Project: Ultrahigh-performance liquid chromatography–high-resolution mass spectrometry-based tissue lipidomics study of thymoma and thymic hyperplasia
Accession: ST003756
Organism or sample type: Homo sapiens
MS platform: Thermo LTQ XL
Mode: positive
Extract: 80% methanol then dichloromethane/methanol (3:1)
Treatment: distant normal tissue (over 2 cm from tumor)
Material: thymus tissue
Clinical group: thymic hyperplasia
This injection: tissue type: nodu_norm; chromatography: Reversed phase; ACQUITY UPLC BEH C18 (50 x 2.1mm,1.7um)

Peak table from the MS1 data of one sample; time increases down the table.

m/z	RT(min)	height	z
583.577	7.98	5.9e4	1
520.508	7.98	5.1e4	1
560.500	7.98	2.2e4	1
768.626	7.98	2.1e4	-
921.860	7.98	1.4e4	1
114.066	7.98	8.1e3	-
888.567	7.98	7.9e3	-
1076.031	7.99	1.4e4	1
770.651	7.99	1.1e4	-
576.476	7.99	1.0e4	-
704.559	8.01	2.6e4	-
863.634	8.01	8.0e3	-
706.514	8.01	8.0e3	-
701.491	8.05	9.8e3	-
752.561	8.07	3.2e4	1
735.472	8.07	1.3e4	-
840.577	8.07	1.0e4	-
734.293	8.07	8.2e3	-
735.625	8.08	3.2e4	-
700.477	8.08	2.8e4	-
734.712	8.08	2.4e4	-
733.569	8.08	1.0e4	-
734.882	8.08	8.8e3	2
780.588	8.10	5.8e4	1
756.551	8.10	5.2e4	1
198.275	8.10	4.3e4	-
735.525	8.10	3.0e4	1
762.540	8.10	2.7e4	1
751.562	8.10	2.5e4	-
770.587	8.10	2.1e4	-
731.558	8.10	1.9e4	-
735.440	8.10	1.8e4	-
736.608	8.10	1.7e4	-
682.514	8.10	1.4e4	-
734.943	8.10	1.0e4	-
734.874	8.10	9.1e3	2
754.588	8.10	8.1e3	-
735.542	8.11	5.9e4	1
183.645	8.11	4.0e4	-
770.622	8.11	3.0e4	-
759.590	8.11	2.7e4	-
731.566	8.11	2.6e4	-
701.503	8.11	2.1e4	-
734.807	8.11	2.0e4	-
734.337	8.11	1.7e4	3
800.571	8.11	1.6e4	-
175.134	8.11	1.6e4	-
734.794	8.11	1.4e4	2
735.415	8.11	1.2e4	-
734.247	8.11	9.6e3	2
735.403	8.11	8.4e3	-
772.523	8.13	2.6e4	1
735.502	8.13	2.5e4	-
183.896	8.13	1.9e4	-
736.618	8.13	1.5e4	-
734.319	8.13	1.4e4	2
735.692	8.13	1.3e4	-
338.330	8.13	1.2e4	-
1117.908	8.13	1.0e4	-
746.061	8.13	9.1e3	-
183.770	8.13	9.0e3	-
734.307	8.13	8.3e3	-
734.922	8.13	8.1e3	2
734.646	8.14	4.8e4	1
735.634	8.14	3.5e4	1
734.486	8.14	3.3e4	1
700.469	8.14	2.5e4	-
734.394	8.14	1.7e4	3
734.371	8.14	1.7e4	3
734.410	8.14	1.6e4	3
700.598	8.14	1.6e4	-
734.356	8.14	1.6e4	3
734.777	8.14	1.5e4	-
742.551	8.14	1.4e4	-
734.867	8.14	1.3e4	2
734.264	8.14	1.2e4	2
817.567	8.14	9.4e3	-
734.638	8.16	7.7e4	1
734.515	8.16	6.9e4	1
734.500	8.16	5.3e4	1
756.590	8.16	4.6e4	-
735.640	8.16	3.4e4	1
700.591	8.16	2.6e4	-
700.574	8.16	2.5e4	-
700.460	8.16	1.9e4	-
753.585	8.16	1.6e4	-
722.513	8.16	1.4e4	-
734.857	8.16	1.4e4	-
736.891	8.16	1.1e4	-
730.576	8.16	9.1e3	-
734.447	8.17	3.0e4	-
742.593	8.17	2.9e4	-
734.402	8.17	1.6e4	3
182.904	8.17	1.5e4	-
200.138	8.17	1.4e4	-
198.192	8.17	1.3e4	-
735.464	8.17	1.3e4	-
734.785	8.17	1.3e4	-
113.107	8.17	1.1e4	-
683.518	8.17	1.1e4	-
700.617	8.17	9.8e3	-
731.586	8.19	4.7e4	1
731.641	8.19	4.5e4	1
768.606	8.19	3.7e4	-
186.854	8.19	1.5e4	-
731.688	8.19	1.3e4	-
241.557	8.19	1.0e4	-
735.606	8.20	6.8e4	-
731.634	8.20	5.9e4	1
700.559	8.20	5.0e4	1
760.487	8.20	4.5e4	-
565.538	8.20	2.5e4	-
732.581	8.20	2.3e4	-
760.331	8.20	1.9e4	-
198.354	8.20	1.1e4	-
283.645	8.20	1.0e4	-
731.577	8.22	5.6e4	1
760.694	8.22	4.1e4	-
735.615	8.22	3.8e4	-
761.514	8.22	3.8e4	-
726.573	8.22	2.5e4	-
730.539	8.22	2.5e4	-
701.561	8.22	2.2e4	-
726.515	8.22	2.1e4	-
726.580	8.22	1.7e4	-
760.254	8.22	1.1e4	-
763.609	8.23	4.5e4	-
200.142	8.23	3.7e4	-
800.562	8.23	2.1e4	-
760.317	8.23	2.0e4	-
761.072	8.23	1.4e4	3
735.535	8.25	3.5e4	1
190.399	8.25	2.9e4	-
760.894	8.25	2.0e4	2
760.954	8.25	2.0e4	3
760.282	8.25	1.9e4	1
760.298	8.25	1.7e4	-
761.020	8.25	1.7e4	-
761.032	8.25	1.6e4	3
761.205	8.25	1.6e4	2
760.919	8.25	1.4e4	2
761.228	8.25	1.2e4	2
283.742	8.26	6.9e4	-
190.149	8.26	6.5e4	2
761.480	8.26	3.4e4	-
761.166	8.26	2.2e4	3
761.449	8.26	2.0e4	-
760.927	8.26	1.6e4	3
760.992	8.26	1.6e4	3
771.574	8.26	1.3e4	-
844.537	8.26	1.2e4	-
283.839	8.26	9.7e3	-
760.805	8.27	3.6e4	1
760.377	8.27	3.3e4	2
760.369	8.27	3.0e4	3
798.540	8.27	3.0e4	-
760.350	8.27	2.3e4	2
772.076	8.27	2.2e4	-
190.274	8.27	2.1e4	-
760.944	8.27	2.1e4	3
760.243	8.27	1.8e4	-
760.909	8.27	1.7e4	3
763.030	8.27	1.7e4	-
169.021	8.27	1.3e4	-
760.999	8.27	1.3e4	-
760.457	8.29	4.5e4	3
760.433	8.29	3.3e4	3
761.699	8.29	3.2e4	-
760.449	8.29	3.1e4	3
760.419	8.29	2.7e4	3
760.901	8.29	2.1e4	3
760.359	8.29	2.0e4	2
760.964	8.29	1.5e4	3
1143.925	8.29	1.5e4	-
764.611	8.29	1.3e4	-
754.534	8.29	1.3e4	-
763.336	8.29	9.3e3	-
761.544	8.30	7.9e4	-
760.489	8.30	7.4e4	1
734.541	8.30	5.0e4	-
810.553	8.30	4.5e4	1
760.385	8.30	3.5e4	3
760.813	8.30	2.7e4	2
761.472	8.30	2.7e4	3
760.340	8.30	2.6e4	2
200.139	8.30	2.1e4	-
761.716	8.30	2.0e4	-
168.909	8.30	1.8e4	-
761.802	8.30	1.7e4	-
760.227	8.30	1.6e4	-
760.219	8.30	1.6e4	-
760.290	8.30	1.5e4	-
760.671	8.32	8.0e4	1
760.493	8.32	5.3e4	1
760.709	8.32	5.0e4	1
760.466	8.32	4.6e4	3
810.514	8.32	3.6e4	1
760.872	8.32	1.8e4	-
706.575	8.32	1.5e4	-
766.715	8.32	1.2e4	-
749.534	8.32	1.1e4	-
761.527	8.33	6.2e4	-
761.659	8.33	5.9e4	1
198.275	8.33	5.4e4	-
810.531	8.33	5.0e4	1
762.615	8.33	4.6e4	-
811.642	8.33	4.2e4	1
200.143	8.33	3.4e4	-
760.409	8.33	2.8e4	3
760.322	8.33	2.4e4	2
760.864	8.33	2.0e4	-
810.502	8.33	1.8e4	-
760.886	8.33	1.8e4	2
724.546	8.33	1.7e4	-
760.973	8.33	1.6e4	-
761.776	8.33	1.4e4	-
761.144	8.33	1.2e4	-
811.630	8.35	6.6e4	1
810.676	8.35	4.7e4	1
810.662	8.35	4.0e4	-
799.543	8.35	1.7e4	-
760.259	8.35	1.3e4	-
760.742	8.36	4.4e4	1
760.442	8.36	4.0e4	1
760.307	8.36	2.1e4	-
762.544	8.36	1.9e4	-
202.904	8.36	1.5e4	-
196.252	8.36	1.5e4	-
399.770	8.36	1.4e4	-
753.551	8.36	1.1e4	-
283.548	8.36	1.1e4	-
524.662	8.36	9.9e3	-
738.544	8.38	8.1e4	-
202.653	8.38	2.9e4	-
452.482	8.38	2.5e4	-
200.148	8.38	2.2e4	-
876.552	8.38	1.9e4	-
966.220	8.38	1.9e4	-
761.765	8.38	1.6e4	-
618.381	8.38	1.5e4	-
113.107	8.38	1.3e4	-
241.558	8.38	1.3e4	-
114.066	8.38	1.1e4	-
740.524	8.38	8.5e3	-
200.093	8.38	8.1e3	-
795.573	8.39	3.2e4	1
832.581	8.39	3.1e4	1
786.649	8.39	3.0e4	-
848.556	8.39	1.5e4	1
787.674	8.39	1.1e4	-
761.801	8.39	9.6e3	-
811.563	8.41	3.9e4	-
930.605	8.41	1.4e4	-
760.287	8.41	1.1e4	-
187.126	8.41	1.1e4	-
932.621	8.42	3.5e4	1
811.688	8.42	1.4e4	-
763.531	8.42	1.3e4	-
760.837	8.42	1.2e4	-
732.554	8.42	1.1e4	-
763.610	8.44	3.4e4	-
797.624	8.44	3.4e4	-
810.469	8.44	1.7e4	-
810.716	8.44	1.7e4	-
736.595	8.44	1.5e4	-
339.345	8.44	9.8e3	-
608.525	8.45	4.8e4	-
794.569	8.45	4.6e4	-
338.331	8.45	8.7e3	-
739.547	8.47	3.7e4	-
760.777	8.47	1.4e4	-
810.567	8.48	4.8e4	-
811.648	8.48	3.5e4	-
906.607	8.48	3.1e4	-
760.478	8.48	2.8e4	-
734.665	8.48	1.4e4	-
796.583	8.50	1.3e4	-
338.334	8.50	1.1e4	-
753.588	8.50	9.5e3	-
734.507	8.51	2.0e4	1
700.506	8.51	2.0e4	-
811.672	8.51	1.3e4	-
722.512	8.51	9.5e3	-
732.557	8.51	9.3e3	-
796.621	8.53	7.3e4	-
760.523	8.53	5.2e4	-
752.545	8.53	2.5e4	-
782.606	8.53	2.5e4	1
200.145	8.53	2.4e4	-
746.570	8.53	2.3e4	-
772.546	8.53	1.8e4	-
406.329	8.53	1.8e4	-
907.611	8.53	1.7e4	-
609.527	8.53	1.6e4	-
708.512	8.53	1.6e4	1
798.625	8.53	1.4e4	-
781.594	8.53	1.1e4	-
757.560	8.53	1.1e4	-
111.091	8.53	9.0e3	-
358.368	8.53	8.9e3	-
330.337	8.53	8.6e3	-
734.513	8.54	2.5e4	1
116.143	8.54	1.5e4	-
735.636	8.54	1.1e4	-
760.883	8.54	1.0e4	-
422.303	8.54	8.9e3	-
734.549	8.56	5.9e4	-
731.586	8.56	1.8e4	-
734.654	8.56	1.7e4	-
862.631	8.56	1.4e4	1
734.480	8.56	1.4e4	-
744.574	8.56	1.3e4	-
251.144	8.56	1.2e4	-
760.495	8.57	2.5e4	-
735.543	8.57	2.4e4	-
734.644	8.57	2.0e4	-
811.567	8.57	1.8e4	-
761.508	8.57	1.7e4	-
700.563	8.57	1.6e4	-
734.488	8.57	1.4e4	-
706.594	8.57	9.1e3	-
520.507	8.57	8.3e3	-
103.123	8.57	8.1e3	-
700.500	8.59	2.0e4	-
731.582	8.59	1.7e4	-
731.644	8.59	1.5e4	-
720.554	8.59	1.2e4	-
734.609	8.60	4.9e4	-
818.604	8.60	3.6e4	1
537.534	8.60	3.3e4	-
760.484	8.60	2.6e4	-
760.439	8.60	1.6e4	-
760.391	8.60	1.1e4	3
727.567	8.60	1.0e4	-
125.107	8.60	9.5e3	-
730.578	8.60	9.1e3	-
382.331	8.61	1.0e4	-
749.530	8.61	9.4e3	-
761.512	8.63	1.5e4	-
726.573	8.63	9.0e3	-
760.637	8.64	4.2e4	-
200.141	8.64	3.1e4	-
786.447	8.64	1.7e4	-
760.798	8.64	9.7e3	-
761.563	8.66	4.5e4	-
103.131	8.66	1.6e4	-
815.624	8.66	1.5e4	-
538.537	8.66	9.2e3	-
736.595	8.67	1.5e4	-
760.626	8.69	8.4e4	1
760.540	8.69	5.4e4	-
786.684	8.70	6.5e4	1
786.339	8.70	2.9e4	2
786.231	8.70	1.7e4	-
787.050	8.70	1.2e4	-
780.236	8.70	1.2e4	-
223.149	8.70	9.6e3	-
198.277	8.72	5.0e4	-
786.483	8.72	4.2e4	1
786.785	8.72	3.3e4	1
787.719	8.72	3.0e4	1
760.652	8.72	2.6e4	-
786.902	8.72	2.6e4	-
786.300	8.72	2.4e4	-
429.412	8.72	2.1e4	-
273.494	8.72	2.0e4	-
762.529	8.72	1.8e4	-
786.964	8.72	1.8e4	-
787.416	8.72	1.4e4	1
198.195	8.72	1.3e4	-
786.725	8.73	6.0e4	1
786.759	8.73	4.0e4	1
787.727	8.73	3.5e4	1
812.593	8.73	3.1e4	-
786.309	8.73	2.1e4	2
786.246	8.73	1.9e4	-
760.696	8.73	1.7e4	-
787.442	8.73	1.6e4	3
787.094	8.73	1.6e4	3
793.049	8.73	1.4e4	-
786.207	8.73	1.4e4	-
412.777	8.73	1.4e4	-
786.067	8.73	1.3e4	-
315.487	8.73	1.2e4	-
791.612	8.73	1.2e4	-
241.545	8.73	1.2e4	-
854.574	8.73	1.1e4	-
789.627	8.75	5.4e4	-
788.580	8.75	4.8e4	-
812.633	8.75	3.8e4	-
810.628	8.75	3.2e4	-
787.453	8.75	2.1e4	3
805.572	8.75	2.0e4	1
786.186	8.75	1.9e4	-
966.170	8.75	1.7e4	-
754.567	8.75	1.5e4	-
786.135	8.75	1.3e4	-
789.046	8.75	1.2e4	-
786.981	8.75	1.2e4	3
214.090	8.75	1.1e4	-
